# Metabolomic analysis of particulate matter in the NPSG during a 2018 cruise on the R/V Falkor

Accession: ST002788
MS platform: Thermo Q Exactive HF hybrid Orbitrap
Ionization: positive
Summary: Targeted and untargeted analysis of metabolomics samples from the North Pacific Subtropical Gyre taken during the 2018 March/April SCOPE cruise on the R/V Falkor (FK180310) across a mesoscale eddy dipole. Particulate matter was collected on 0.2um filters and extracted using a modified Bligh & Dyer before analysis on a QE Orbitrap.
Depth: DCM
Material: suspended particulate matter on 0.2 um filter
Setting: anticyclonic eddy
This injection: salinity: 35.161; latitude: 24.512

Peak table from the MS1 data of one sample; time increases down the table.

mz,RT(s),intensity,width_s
294.155,1017,3.0e4,10
285.133,1017,2.6e4,7
139.087,1017,2.5e4,14
325.202,1018,3.0e4,4
103.051,1018,2.9e4,11
374.217,1018,2.7e4,17
233.981,1018,2.4e4,7
366.212,1019,3.7e4,23
337.205,1019,2.8e4,21
132.066,1019,2.3e4,8
202.108,1020,3.0e4,18
222.149,1020,2.8e4,20
176.122,1020,2.5e4,14
227.018,1021,4.6e4,223
89.060,1022,3.5e4,135
207.138,1022,3.1e4,49
117.103,1022,2.4e4,9
308.207,1025,3.2e4,50
226.937,1025,3.0e4,8
138.055,1025,2.8e4,14
190.957,1026,4.3e4,145
157.122,1026,2.9e4,8
188.092,1026,2.5e4,12
278.212,1027,2.9e4,24
142.086,1027,2.8e4,20
239.964,1027,2.4e4,12
99.532,1028,2.5e4,19
114.055,1029,2.5e4,20
228.232,1030,3.0e4,18
243.207,1030,2.7e4,14
327.180,1030,2.4e4,5
115.095,1030,2.3e4,4
114.956,1031,3.8e4,158
140.079,1031,2.8e4,12
214.144,1031,2.4e4,7
360.238,1031,2.4e4,10
436.254,1034,3.1e4,51
158.015,1035,1.2e5,221
240.022,1035,5.1e4,169
207.102,1035,3.2e4,13
284.927,1035,3.0e4,19
220.154,1035,2.6e4,10
313.000,1035,1.0e5,272
239.985,1035,7.0e4,165
91.030,1035,4.0e4,78
103.051,1035,3.3e4,27
139.087,1035,3.3e4,7
221.008,1035,3.2e4,18
325.201,1035,3.2e4,14
226.937,1035,2.9e4,14
175.112,1035,2.8e4,40
410.239,1035,2.8e4,7
327.180,1035,2.8e4,6
404.264,1035,2.8e4,14
152.036,1035,2.7e4,14
183.029,1036,1.6e5,316
101.985,1036,4.8e4,256
130.933,1036,3.5e4,46
294.155,1036,3.1e4,11
275.149,1036,3.0e4,28
88.040,1036,3.0e4,5
408.259,1036,2.8e4,17
122.970,1036,2.6e4,7
165.064,1036,2.5e4,9
273.170,1036,2.4e4,7
117.091,1036,2.4e4,14
84.012,1037,1.5e5,380
83.015,1037,1.2e5,375
225.021,1037,1.2e5,276
269.011,1037,7.4e4,235
223.987,1037,6.4e4,227
390.249,1037,3.0e4,16
360.202,1037,2.8e4,25
357.191,1037,2.6e4,14
110.069,1037,2.4e4,6
314.998,1038,3.2e4,121
192.102,1038,2.4e4,8
257.933,1039,5.4e4,21
184.105,1039,3.0e4,37
196.097,1039,2.9e4,12
156.983,1039,2.7e4,7
145.934,1040,2.7e4,12
117.103,1041,2.6e4,23
172.116,1043,2.4e4,9
325.201,1044,2.4e4,5
124.038,1045,7.0e4,382
241.019,1045,4.7e4,194
196.133,1045,2.7e4,11
327.180,1045,2.5e4,6
88.040,1045,2.3e4,7
160.013,1046,3.3e4,143
356.279,1046,2.5e4,7
143.011,1047,4.5e4,358
253.180,1047,3.0e4,56
202.108,1047,2.9e4,13
84.045,1047,2.9e4,29
284.295,1047,2.5e4,7
114.055,1047,2.5e4,15
199.006,1048,3.9e4,211
267.977,1048,3.1e4,70
161.133,1048,2.8e4,21
410.238,1048,2.8e4,17
128.107,1048,2.8e4,37
96.089,1048,2.5e4,8
238.988,1049,6.5e4,181
366.212,1049,2.9e4,11
142.054,1050,9.2e4,385
275.149,1050,3.7e4,15
278.211,1050,3.0e4,16
294.155,1050,2.9e4,22
315.180,1050,3.4e4,94
203.092,1050,3.1e4,15
220.154,1050,2.7e4,10
90.526,1050,2.7e4,6
314.002,1051,3.1e4,7
154.123,1052,3.2e4,52
216.123,1052,2.9e4,20
138.099,1052,2.7e4,10
228.159,1052,2.7e4,6
228.232,1052,2.7e4,11
126.103,1052,2.6e4,19
192.138,1052,2.6e4,18
337.205,1052,2.6e4,14
199.042,1053,1.4e5,268
180.045,1054,1.6e5,374
152.036,1054,3.0e4,19
222.149,1055,3.1e4,59
207.138,1055,3.1e4,7
332.170,1055,2.7e4,35
374.217,1056,3.2e4,61
224.128,1056,3.1e4,21
156.983,1058,2.8e4,71
290.269,1059,2.8e4,11
378.249,1059,2.5e4,7
71.050,1059,2.4e4,8
173.993,1060,5.3e4,220
390.212,1060,3.2e4,28
259.118,1060,3.1e4,43
196.097,1060,3.1e4,17
149.133,1060,2.8e4,36
390.249,1060,2.6e4,21
138.055,1060,2.5e4,6
335.189,1060,2.5e4,7
140.021,1061,8.6e4,360
157.029,1061,6.6e4,304
165.114,1061,3.0e4,88
157.122,1061,2.7e4,21
408.259,1061,2.6e4,17
72.045,1062,2.4e4,7
231.983,1063,9.8e4,175
149.082,1063,3.1e4,7
84.045,1063,2.4e4,7
163.133,1063,2.4e4,5
240.998,1065,4.1e4,129
406.244,1065,3.5e4,59
287.149,1065,3.2e4,40
202.108,1065,2.9e4,24
233.981,1065,2.7e4,66
325.201,1065,2.7e4,15
226.021,1066,3.3e4,148
285.030,1066,3.3e4,52
203.092,1066,2.9e4,16
207.102,1068,2.8e4,9
138.055,1068,2.6e4,14
145.934,1069,3.0e4,36
196.133,1069,2.8e4,48
284.988,1069,2.6e4,8
135.067,1069,2.3e4,9
239.022,1070,1.1e5,186
228.232,1070,3.2e4,36
228.131,1070,3.0e4,39
112.087,1070,2.6e4,13
285.133,1070,2.6e4,22
316.176,1070,2.5e4,16
243.207,1070,2.4e4,11
155.982,1071,2.2e5,269
126.041,1071,7.9e4,376
338.217,1071,3.3e4,62
332.170,1071,2.8e4,11
310.310,1071,2.8e4,17
130.933,1072,3.8e4,99
99.532,1072,2.9e4,10
198.040,1072,2.8e4,29
366.212,1072,2.6e4,40
171.959,1073,4.1e4,182
131.082,1075,2.6e4,17
128.019,1076,2.8e4,16
142.086,1076,2.8e4,21
184.181,1076,2.8e4,21
232.984,1076,2.6e4,7
346.186,1077,2.5e4,8
325.201,1078,3.0e4,7
290.269,1079,2.9e4,38
198.149,1079,2.7e4,9
90.526,1079,2.6e4,5
278.212,1079,2.4e4,7
160.097,1080,2.8e4,34
184.105,1080,2.8e4,31
308.207,1080,2.3e4,7
152.036,1081,3.3e4,113
